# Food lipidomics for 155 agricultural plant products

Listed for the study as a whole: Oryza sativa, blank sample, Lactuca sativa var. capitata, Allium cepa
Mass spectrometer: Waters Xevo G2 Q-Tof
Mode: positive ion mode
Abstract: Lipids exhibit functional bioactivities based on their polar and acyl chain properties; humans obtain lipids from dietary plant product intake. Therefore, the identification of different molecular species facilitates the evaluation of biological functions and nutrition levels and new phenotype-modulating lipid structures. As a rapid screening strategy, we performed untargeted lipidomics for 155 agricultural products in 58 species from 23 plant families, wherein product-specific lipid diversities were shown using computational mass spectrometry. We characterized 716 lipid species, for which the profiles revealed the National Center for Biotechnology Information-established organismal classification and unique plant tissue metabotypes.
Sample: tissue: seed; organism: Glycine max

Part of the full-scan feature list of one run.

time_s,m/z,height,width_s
175,130.1595,7.0e2,8
175,705.4654,2.5e3,4
175,244.1902,1.6e3,5
175,420.3129,1.2e3,2
175,703.4518,1.2e3,3
175,167.1041,9.8e2,7
175,450.3542,6.6e2,4
175,444.3819,5.9e2,4
176,508.3960,1.1e3,9
176,137.0965,7.7e2,9
176,246.1717,7.2e2,3
176,183.1017,1.4e3,13
176,262.1591,1.0e3,4
176,155.1056,6.5e2,3
176,111.0834,6.1e2,7
176,269.1360,5.8e2,2
177,647.4824,1.8e3,3
177,706.4841,1.0e3,4
177,195.1261,9.9e2,5
177,631.4976,9.6e2,4
177,211.0960,6.1e2,8
177,513.3587,6.0e2,4
178,188.9554,1.4e3,4
178,251.1638,5.6e2,3
178,419.3206,9.7e2,11
178,251.1836,8.7e2,5
178,334.3118,6.7e2,5
178,115.0739,5.9e2,4
178,197.1208,5.9e2,5
179,970.6146,1.5e3,4
179,279.2285,7.3e2,10
179,353.3043,1.9e3,7
179,794.5316,1.0e3,6
179,660.5274,7.9e2,4
179,176.1392,6.2e2,2
180,796.5476,2.1e3,9
180,649.4984,1.7e3,9
180,680.5034,1.1e3,11
180,609.4981,1.0e3,9
180,549.4091,8.9e2,4
180,623.4842,8.4e2,8
181,725.5666,3.5e3,7
181,631.4882,3.4e3,8
181,614.4807,2.4e3,4
181,673.5322,1.2e3,4
181,155.1087,1.1e3,14
181,246.1682,9.8e2,6
181,650.5096,9.2e2,10
181,674.5246,7.8e2,4
181,127.0769,6.5e2,14
181,197.1514,6.4e2,9
181,257.1414,6.2e2,13
181,274.1662,5.9e2,17
181,199.0974,5.6e2,11
181,502.4040,5.5e2,5
181,193.1174,5.5e2,10
182,611.4665,1.6e3,12
182,698.5502,1.6e3,8
182,725.5817,1.2e3,9
182,229.1449,1.1e3,20
182,685.4377,1.0e3,8
182,213.1116,9.4e2,36
182,209.1170,8.3e2,44
182,648.5017,7.5e2,7
182,215.1256,6.8e2,8
183,211.1312,1.6e3,37
183,725.5460,1.6e3,7
183,648.4920,1.3e3,10
183,705.5427,1.2e3,5
183,201.1143,1.1e3,21
183,612.4695,1.1e3,9
183,151.0969,8.5e2,9
183,101.0600,7.5e2,9
183,239.1672,5.8e2,11
185,696.5240,2.5e3,7
185,573.4420,2.0e3,9
185,507.3996,2.0e3,9
185,492.3700,1.0e3,7
185,309.2275,8.9e2,8
185,283.2619,5.9e2,7
185,715.5079,5.5e2,8
186,608.4875,2.3e3,9
186,188.9575,1.4e3,22
186,606.4694,1.1e3,7
186,197.1157,8.8e2,7
187,573.4517,1.1e3,8
187,245.1427,9.1e2,8
187,271.1546,7.4e2,16
187,262.1645,6.2e2,9
187,218.1405,5.6e2,10
188,418.3289,2.5e3,7
188,260.1469,9.1e2,8
188,225.1449,7.8e2,12
188,269.1724,6.2e2,3
188,598.4818,5.5e2,7
189,139.0470,8.3e2,14
189,223.1365,7.8e2,4
189,253.1358,7.1e2,9
189,111.0784,5.4e2,16
189,406.2700,1.7e3,2
